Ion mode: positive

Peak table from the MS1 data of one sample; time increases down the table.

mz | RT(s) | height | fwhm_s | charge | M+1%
494.475 | 928 | 1.2e1 | 3 | - | -
497.504 | 928 | 1.2e1 | 3 | - | -
102.506 | 928 | 9.7e0 | 5 | - | -
482.472 | 929 | 1.6e1 | 4 | - | -
537.527 | 929 | 2.0e1 | 5 | - | -
648.654 | 929 | 1.9e1 | 6 | - | -
102.129 | 929 | 1.8e1 | 4 | - | -
528.557 | 929 | 1.3e1 | 4 | - | -
552.546 | 930 | 4.0e1 | 7 | - | -
608.615 | 930 | 3.2e1 | 7 | - | -
508.500 | 930 | 2.1e1 | 4 | - | -
498.507 | 930 | 1.8e1 | 5 | - | -
627.642 | 930 | 8.1e0 | 4 | - | -
650.658 | 931 | 2.6e1 | 4 | - | -
624.652 | 931 | 2.2e1 | 3 | - | -
666.690 | 931 | 1.5e1 | 4 | - | -
156.995 | 931 | 1.4e1 | 3 | - | -
548.517 | 931 | 3.1e1 | 14 | - | -
188.972 | 931 | 8.1e0 | 9 | - | -
103.958 | 932 | 2.0e1 | 17 | - | -
114.016 | 932 | 1.8e1 | 5 | - | -
647.636 | 932 | 1.3e1 | 6 | - | -
301.135 | 932 | 1.1e1 | 6 | - | -
303.908 | 932 | 6.1e0 | 5 | - | -
453.791 | 932 | 3.4e1 | 11 | - | -
536.519 | 932 | 3.2e1 | 7 | - | -
183.974 | 932 | 1.2e1 | 5 | - | -
157.078 | 932 | 9.4e0 | 4 | - | -
694.594 | 932 | 5.1e0 | 4 | - | -
101.510 | 933 | 3.4e1 | 6 | - | -
616.576 | 933 | 2.3e1 | 6 | - | -
577.551 | 933 | 2.2e1 | 5 | - | -
117.963 | 933 | 1.6e1 | 6 | - | -
514.545 | 933 | 1.2e1 | 5 | - | -
679.712 | 933 | 6.1e0 | 4 | - | -
656.597 | 933 | 2.0e1 | 4 | - | -
546.498 | 933 | 1.7e1 | 6 | - | -
716.196 | 933 | 1.0e1 | 4 | - | -
111.835 | 933 | 1.0e1 | 4 | - | -
524.520 | 934 | 3.3e1 | 8 | 1 | 35
101.509 | 934 | 3.0e1 | 20 | - | -
113.969 | 934 | 1.8e1 | 4 | - | -
215.131 | 934 | 1.3e1 | 3 | - | -
481.468 | 934 | 7.1e0 | 4 | - | -
652.667 | 934 | 1.8e1 | 4 | - | -
511.499 | 934 | 1.3e1 | 7 | - | -
684.664 | 934 | 1.2e1 | 6 | - | -
526.427 | 934 | 9.1e0 | 6 | - | -
688.678 | 935 | 1.6e1 | 7 | - | -
594.599 | 935 | 3.3e1 | 5 | - | -
113.964 | 935 | 2.9e1 | 17 | - | -
302.900 | 935 | 1.8e1 | 3 | - | -
674.644 | 935 | 1.6e1 | 8 | - | -
550.544 | 936 | 3.9e1 | 4 | - | -
646.627 | 936 | 2.2e1 | 6 | - | -
553.551 | 936 | 2.2e1 | 3 | - | -
182.192 | 936 | 2.0e1 | 22 | - | -
605.570 | 936 | 1.2e1 | 8 | - | -
701.637 | 936 | 8.1e0 | 4 | - | -
341.909 | 936 | 8.1e0 | 3 | - | -
172.980 | 936 | 4.1e0 | 2 | - | -
576.547 | 936 | 3.5e1 | 8 | - | -
562.534 | 936 | 3.3e1 | 10 | - | -
114.020 | 936 | 2.2e1 | 6 | - | -
551.520 | 936 | 2.1e1 | 5 | - | -
244.889 | 936 | 1.6e1 | 8 | - | -
494.806 | 936 | 1.5e1 | 5 | - | -
149.023 | 936 | 1.1e1 | 4 | - | -
246.887 | 936 | 7.1e0 | 6 | - | -
650.662 | 937 | 2.5e1 | 7 | - | -
582.578 | 937 | 2.3e1 | 7 | - | -
715.201 | 937 | 1.9e1 | 4 | - | -
520.481 | 937 | 1.8e1 | 4 | - | -
157.085 | 937 | 1.5e1 | 2 | - | -
186.985 | 937 | 4.1e1 | 9 | - | -
564.560 | 937 | 3.5e1 | 3 | - | -
582.593 | 937 | 3.1e1 | 4 | - | -
579.574 | 937 | 2.7e1 | 7 | - | -
567.566 | 937 | 2.6e1 | 4 | - | -
664.677 | 937 | 2.0e1 | 4 | - | -
140.960 | 937 | 2.0e1 | 9 | - | -
156.988 | 937 | 1.8e1 | 3 | - | -
527.535 | 937 | 1.5e1 | 6 | - | -
530.488 | 937 | 8.1e0 | 6 | - | -
527.546 | 938 | 1.5e1 | 7 | - | -
507.273 | 938 | 1.3e1 | 4 | - | -
170.097 | 938 | 1.1e1 | 10 | - | -
101.966 | 938 | 9.1e0 | 8 | - | -
247.882 | 938 | 8.1e0 | 4 | - | -
929.237 | 938 | 8.1e0 | 8 | - | -
236.169 | 938 | 7.3e0 | 5 | - | -
286.913 | 938 | 2.5e1 | 3 | - | -
103.955 | 938 | 1.5e1 | 3 | - | -
556.577 | 938 | 1.5e1 | 2 | - | -
302.907 | 938 | 1.3e1 | 4 | - | -
702.659 | 938 | 1.3e1 | 5 | - | -
568.575 | 939 | 3.9e1 | 4 | - | -
142.992 | 939 | 3.4e1 | 7 | - | -
588.559 | 939 | 3.2e1 | 15 | - | -
102.129 | 939 | 2.7e1 | 11 | - | -
